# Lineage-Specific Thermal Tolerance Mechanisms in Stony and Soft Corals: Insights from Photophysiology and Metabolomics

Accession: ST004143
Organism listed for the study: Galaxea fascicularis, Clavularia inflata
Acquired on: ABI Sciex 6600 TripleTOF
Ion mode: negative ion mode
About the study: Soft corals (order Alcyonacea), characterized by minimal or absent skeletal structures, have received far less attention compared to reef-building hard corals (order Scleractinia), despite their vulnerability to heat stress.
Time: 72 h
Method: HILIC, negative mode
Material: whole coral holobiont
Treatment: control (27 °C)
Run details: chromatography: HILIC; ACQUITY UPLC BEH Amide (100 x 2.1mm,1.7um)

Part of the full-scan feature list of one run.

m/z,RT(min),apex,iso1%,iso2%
602.297,3.04,2.2e4,-,-
556.311,3.04,2.0e4,-,-
572.379,3.04,1.8e4,14,18
759.322,3.04,1.5e4,-,-
610.403,3.04,1.4e4,-,-
604.296,3.04,1.2e4,-,-
283.092,3.04,1.2e4,-,-
836.539,3.04,9.9e3,49,-
925.646,3.04,8.2e3,-,-
626.343,3.04,6.9e3,-,-
155.911,3.04,6.3e3,-,-
192.958,3.04,6.1e3,-,-
522.322,3.04,5.5e3,-,-
157.908,3.04,4.6e3,-,-
550.268,3.04,4.1e3,-,-
670.229,3.04,3.9e3,-,-
668.229,3.04,3.6e3,-,-
300.037,3.04,3.2e3,-,-
620.249,3.04,2.5e3,-,-
947.494,3.04,2.4e3,-,-
178.977,3.04,2.3e3,-,-
973.516,3.04,2.2e3,-,-
618.281,3.04,2.1e3,-,-
548.376,3.05,2.8e4,31,-
931.516,3.05,2.2e4,-,-
568.348,3.05,2.1e4,-,-
1025.438,3.05,2.0e4,79,-
434.896,3.05,2.0e4,21,-
252.063,3.05,1.8e4,-,-
282.113,3.05,1.7e4,-,-
462.221,3.05,1.4e4,-,-
933.517,3.05,1.4e4,28,-
284.109,3.05,1.4e4,-,-
498.256,3.05,8.6e3,-,-
367.210,3.05,6.9e3,-,-
453.271,3.05,6.6e3,-,-
254.062,3.05,6.4e3,-,-
570.224,3.05,6.4e3,-,-
457.263,3.05,6.1e3,-,-
590.150,3.05,5.9e3,-,-
361.174,3.05,5.8e3,-,-
957.619,3.05,5.2e3,-,-
176.980,3.05,4.9e3,-,-
895.549,3.05,4.6e3,-,-
611.239,3.05,4.1e3,-,-
592.146,3.05,3.7e3,-,-
447.256,3.05,3.5e3,-,-
433.241,3.05,3.2e3,-,-
445.205,3.05,3.1e3,-,-
609.229,3.05,2.8e3,-,-
1081.687,3.05,2.2e3,-,-
594.267,3.06,1.8e4,30,-
578.291,3.06,1.6e4,32,-
519.273,3.06,1.1e4,-,-
414.276,3.06,2.3e3,-,-
931.612,3.08,2.0e4,59,20
945.659,3.08,1.4e4,68,-
134.046,3.08,4.7e3,-,-
585.361,3.09,1.5e4,-,-
724.382,3.09,1.3e4,-,-
434.264,3.09,1.0e4,-,-
139.984,3.09,8.4e3,-,-
664.370,3.09,5.7e3,-,-
740.363,3.09,4.9e3,-,-
301.091,3.09,4.1e3,-,-
1053.657,3.09,3.5e3,-,-
273.155,3.09,2.5e3,-,-
565.358,3.09,2.3e3,-,-
575.336,3.09,2.1e3,-,-
449.250,3.09,1.7e3,-,-
302.148,3.09,1.6e3,-,-
917.632,3.09,1.6e3,-,-
213.025,3.10,2.7e4,19,-
655.514,3.10,2.6e4,43,-
592.357,3.10,1.1e4,-,-
226.995,3.10,1.1e4,-,-
652.363,3.10,8.7e3,36,-
173.010,3.10,8.0e3,-,-
1091.760,3.10,7.3e3,-,-
226.012,3.10,5.4e3,-,-
514.283,3.10,4.8e3,-,-
371.013,3.10,4.5e3,-,-
148.043,3.10,3.7e3,-,-
600.326,3.10,3.7e3,-,-
355.035,3.10,3.4e3,-,-
142.050,3.10,3.3e3,-,-
123.901,3.10,2.2e3,-,-
1067.713,3.10,1.9e3,-,-
228.005,3.10,1.8e3,-,-
422.263,3.10,1.8e3,-,-
134.864,3.10,1.7e3,-,-
224.031,3.10,1.6e3,-,-
506.322,3.11,1.0e4,-,-
687.503,3.11,1.0e4,-,-
399.260,3.11,4.3e3,-,-
191.019,3.11,3.9e3,-,-
603.347,3.11,3.8e3,-,-
171.138,3.11,2.2e3,-,-
125.899,3.11,1.9e3,-,-
224.033,3.11,1.7e3,-,-
216.035,3.11,1.6e3,-,-
528.306,3.12,1.9e4,29,-
413.273,3.12,8.6e3,-,-
1136.830,3.12,6.0e3,64,-
653.497,3.12,5.4e3,-,-
221.066,3.12,4.8e3,-,-
1150.878,3.12,4.2e3,69,-
435.246,3.12,3.6e3,-,-
672.314,3.12,3.4e3,-,-
783.510,3.12,3.3e3,-,-
576.328,3.12,3.3e3,-,-
526.309,3.12,3.2e3,-,-
612.295,3.12,2.6e3,-,-
449.299,3.12,1.6e3,-,-
710.406,3.13,2.8e4,46,24
1077.778,3.13,2.1e4,54,15
712.332,3.13,2.1e4,34,9
636.344,3.13,2.0e4,33,-
409.234,3.13,1.8e4,-,-
726.383,3.13,1.5e4,-,-
143.071,3.13,1.5e4,-,-
650.396,3.13,1.2e4,35,-
229.155,3.13,1.2e4,13,-
537.327,3.13,1.2e4,-,-
423.285,3.13,9.8e3,24,-
552.580,3.13,9.4e3,30,-
639.481,3.13,7.9e3,43,-
685.487,3.13,7.0e3,-,-
551.380,3.13,6.9e3,-,-
524.274,3.13,6.8e3,-,-
1039.680,3.13,6.2e3,49,41
638.400,3.13,5.6e3,-,-
239.091,3.13,4.7e3,24,-
1168.820,3.13,4.6e3,63,-
1025.632,3.13,4.3e3,48,60
918.614,3.13,4.0e3,54,-
652.450,3.13,3.7e3,-,-
686.369,3.13,3.6e3,-,-
904.565,3.13,3.5e3,-,-
1182.869,3.13,3.0e3,63,-
1145.719,3.13,2.8e3,-,-
566.586,3.13,2.6e3,-,-
794.323,3.13,2.6e3,-,-
405.275,3.13,2.4e3,-,-
505.299,3.13,2.0e3,-,-
495.265,3.13,1.9e3,-,-
567.587,3.13,1.8e3,-,-
808.375,3.13,1.7e3,-,-
534.298,3.13,1.7e3,-,-
666.368,3.13,1.6e3,-,-
702.342,3.13,1.5e3,-,-
718.340,3.13,1.5e3,-,-
500.274,3.14,2.4e4,-,-
741.372,3.14,2.4e4,41,-
975.634,3.14,1.7e4,50,-
755.423,3.14,1.6e4,39,-
989.688,3.14,1.5e4,55,14
255.232,3.14,1.1e4,20,-
671.473,3.14,1.0e4,34,-
1061.713,3.14,9.0e3,58,-
708.386,3.14,5.6e3,38,-
574.312,3.14,5.1e3,28,-
162.022,3.14,5.0e3,-,-
993.478,3.14,3.9e3,50,41
320.117,3.14,3.7e3,-,-
1011.651,3.14,3.6e3,-,-
388.054,3.14,3.3e3,-,-
304.001,3.14,2.3e3,-,-
502.283,3.14,2.2e3,-,-
652.316,3.14,2.1e3,-,-
973.620,3.14,1.8e3,-,-
150.056,3.14,1.6e3,-,-
138.056,3.15,1.4e4,-,-
443.284,3.15,1.1e4,22,-
1186.555,3.15,1.1e4,71,32
1047.727,3.15,1.0e4,53,-
142.033,3.15,7.1e3,-,-
493.091,3.15,6.3e3,-,-
283.263,3.15,6.2e3,22,-
331.020,3.15,5.9e3,-,-
328.040,3.15,5.8e3,-,-
504.304,3.15,5.2e3,-,-
987.668,3.15,5.0e3,-,-
120.045,3.15,4.3e3,-,-
753.409,3.15,3.9e3,-,-
200.056,3.15,3.9e3,-,-
724.366,3.15,3.4e3,-,-
438.068,3.15,3.2e3,-,-
478.782,3.15,3.2e3,-,-
515.071,3.15,3.0e3,-,-
624.418,3.15,2.9e3,-,-
1025.697,3.15,2.9e3,-,-
674.308,3.15,2.1e3,-,-
648.379,3.15,1.8e3,-,-
562.302,3.16,1.1e4,-,-
975.705,3.16,3.0e3,-,-
329.122,3.16,1.5e3,-,-
727.392,3.17,2.9e4,40,12
667.283,3.17,2.7e4,38,40
921.497,3.17,1.6e4,54,-
1055.732,3.17,1.5e4,55,55
959.641,3.17,9.9e3,-,-
243.134,3.17,8.5e3,-,-
706.434,3.17,7.7e3,36,-
636.370,3.17,6.2e3,-,-
498.259,3.17,5.3e3,-,-
524.249,3.17,5.2e3,-,-
564.361,3.17,4.5e3,-,-
477.261,3.17,4.5e3,-,-
694.301,3.17,4.3e3,-,-
358.197,3.17,4.3e3,-,-
157.123,3.17,3.9e3,-,-
973.686,3.17,3.7e3,-,-
564.305,3.17,2.7e3,-,-
560.292,3.17,2.5e3,-,-
1005.512,3.17,2.2e3,-,-
431.230,3.17,2.0e3,-,-
302.138,3.17,2.0e3,-,-
383.205,3.17,1.9e3,-,-
496.301,3.17,1.8e3,-,-
404.031,3.17,1.5e3,-,-
981.513,3.17,1.5e3,-,-
527.345,3.18,2.6e4,-,-
523.347,3.18,2.0e4,28,-
538.646,3.18,1.9e4,27,-
426.104,3.18,1.9e4,20,-
945.663,3.18,1.4e4,57,-
876.603,3.18,1.1e4,-,-
377.244,3.18,8.8e3,-,-
1103.704,3.18,8.4e3,-,-
997.670,3.18,7.9e3,55,-
1163.728,3.18,7.3e3,61,-
631.308,3.18,7.3e3,32,-
764.367,3.18,6.1e3,42,-
780.343,3.18,6.1e3,45,22
421.269,3.18,6.1e3,22,-
1179.705,3.18,5.8e3,-,-
881.467,3.18,4.8e3,-,-
1019.755,3.18,4.4e3,50,-
658.331,3.18,4.3e3,-,-
1105.693,3.18,4.2e3,-,-
344.217,3.18,3.6e3,-,-
551.305,3.18,3.0e3,-,-
454.269,3.18,2.4e3,-,-
143.034,3.18,1.8e3,-,-
704.359,3.18,1.7e3,-,-
187.024,3.18,1.7e3,-,-
528.340,3.19,6.0e3,-,-
437.080,3.19,1.6e3,-,-
638.338,3.20,3.8e3,45,-
538.346,3.21,2.6e4,33,-
215.032,3.21,2.4e4,-,-
452.276,3.21,2.1e4,22,-
159.092,3.21,1.3e4,-,-
464.847,3.21,6.2e3,29,-
292.047,3.21,5.5e3,-,-
1082.752,3.21,4.0e3,-,-
476.268,3.21,2.9e3,-,-
449.246,3.21,1.8e3,-,-
548.322,3.22,2.1e4,21,15
608.337,3.22,2.1e4,37,33
624.317,3.22,1.8e4,31,-
143.071,3.22,1.3e4,9,-
148.006,3.22,1.3e4,-,-
933.661,3.22,1.1e4,-,-
1004.506,3.22,1.0e4,-,-
919.647,3.22,1.0e4,45,-
429.268,3.22,8.6e3,18,-
461.240,3.22,7.7e3,31,-
300.038,3.22,7.4e3,-,-
469.099,3.22,6.9e3,17,-
463.252,3.22,5.9e3,-,-
484.311,3.22,5.9e3,-,-
931.644,3.22,5.5e3,-,-
706.311,3.22,4.2e3,32,-
406.163,3.22,3.1e3,-,-
690.331,3.22,3.1e3,-,-
422.188,3.22,3.0e3,-,-
691.332,3.22,2.4e3,-,-
991.476,3.22,2.3e3,-,-
364.186,3.22,2.2e3,-,-
468.104,3.22,2.1e3,-,-
606.322,3.23,7.3e3,44,-
546.306,3.23,7.1e3,-,-
161.045,3.23,6.7e3,-,-
622.300,3.23,6.5e3,32,-
413.239,3.23,4.9e3,-,-
242.051,3.23,3.5e3,-,-
228.994,3.23,3.1e3,-,-
955.503,3.23,2.3e3,-,-
225.060,3.23,2.2e3,-,-
1034.490,3.23,2.0e3,-,-
159.029,3.23,1.8e3,-,-
684.427,3.23,1.7e3,-,-
134.894,3.23,1.6e3,-,-
462.837,3.23,1.5e3,-,-
452.310,3.24,2.3e4,24,-
671.509,3.24,6.0e3,34,-
450.261,3.24,4.8e3,29,-
462.296,3.24,4.3e3,20,-
971.495,3.24,1.6e3,-,-
468.270,3.25,3.1e3,28,-
690.438,3.25,1.9e3,-,-
349.076,3.26,2.8e4,14,-
520.291,3.26,1.9e4,32,17
580.306,3.26,1.8e4,43,28
512.332,3.26,1.7e4,26,-
596.284,3.26,1.6e4,33,14
877.601,3.26,7.5e3,55,-
678.278,3.26,5.3e3,43,26
652.367,3.26,5.0e3,-,-
174.043,3.26,4.8e3,-,-
536.265,3.26,4.2e3,25,-
436.906,3.26,3.4e3,23,-
219.174,3.26,3.4e3,-,-
460.278,3.26,2.4e3,-,-
346.870,3.26,2.1e3,-,-
266.150,3.26,2.1e3,-,-
176.971,3.26,2.0e3,-,-
248.187,3.26,2.0e3,-,-
602.288,3.26,1.7e3,-,-
496.247,3.26,1.6e3,-,-
433.243,3.27,6.0e3,29,-
662.297,3.27,3.9e3,56,-
254.014,3.27,2.3e3,-,-
239.070,3.27,1.9e3,-,-
441.014,3.27,1.7e3,-,-
143.107,3.27,1.6e3,-,-
199.170,3.29,1.6e3,-,-
226.082,3.30,1.5e4,12,-
147.029,3.30,8.5e3,6,-
244.027,3.30,4.1e3,14,-
200.038,3.30,3.5e3,-,-
230.022,3.30,2.4e3,-,-
311.035,3.30,2.1e3,-,-
327.091,3.31,1.7e3,-,-
371.027,3.32,1.7e3,-,-
725.371,3.33,7.1e3,44,12
229.020,3.33,4.1e3,-,-
233.154,3.33,2.4e3,-,-
371.031,3.33,1.7e3,-,-
785.390,3.34,8.6e3,47,14
305.018,3.34,2.9e3,-,-
387.007,3.34,2.6e3,-,-
441.016,3.34,1.7e3,-,-
250.144,3.35,3.8e3,-,-
283.027,3.35,3.6e3,-,-
261.027,3.37,4.5e3,-,-
229.180,3.37,3.8e3,-,-
299.004,3.37,2.6e3,-,-
155.001,3.38,2.8e4,5,-
417.296,3.38,2.5e3,14,-
180.032,3.38,2.3e3,-,-
252.969,3.38,1.6e3,-,-
394.980,3.38,1.5e3,-,-
236.991,3.39,1.1e4,-,-
453.263,3.39,3.6e3,25,-
346.035,3.39,2.1e3,-,-
122.024,3.40,2.4e4,7,-
78.035,3.40,6.5e3,-,-
264.035,3.40,6.4e3,21,-
280.013,3.40,4.8e3,-,-
204.026,3.40,4.6e3,-,-
677.368,3.40,4.0e3,38,-
237.993,3.40,3.3e3,-,-
302.086,3.40,3.1e3,-,-
677.325,3.40,2.8e3,89,-
238.989,3.40,2.6e3,-,-
675.504,3.40,2.3e3,-,-
738.394,3.40,1.7e3,-,-
422.022,3.40,1.7e3,-,-
972.621,3.41,5.1e3,57,17
354.030,3.41,4.7e3,-,-
745.359,3.41,2.6e3,61,-
685.340,3.41,2.0e3,33,-
912.600,3.42,2.0e4,58,18
653.371,3.42,1.2e4,33,7
713.391,3.42,1.2e4,32,-
399.259,3.42,1.1e4,23,-
665.358,3.42,8.0e3,35,10
108.020,3.42,4.4e3,-,-
231.017,3.42,2.9e3,-,-
796.372,3.42,2.2e3,42,-
248.016,3.43,3.9e3,-,-
815.358,3.43,3.1e3,58,32
716.360,3.43,2.9e3,-,-
831.328,3.43,2.8e3,45,-
707.301,3.43,2.8e3,39,-
728.354,3.43,1.8e3,-,-
711.373,3.44,2.4e4,29,-
709.316,3.44,2.0e4,39,29
651.356,3.44,1.5e4,48,-
672.406,3.44,1.1e4,-,-
755.331,3.44,9.2e3,52,30
762.349,3.44,2.8e3,34,-
687.335,3.44,2.6e3,-,-
771.307,3.44,2.4e3,39,-
719.346,3.44,2.4e3,64,-
267.072,3.44,1.6e3,-,-
689.338,3.44,1.6e3,39,-
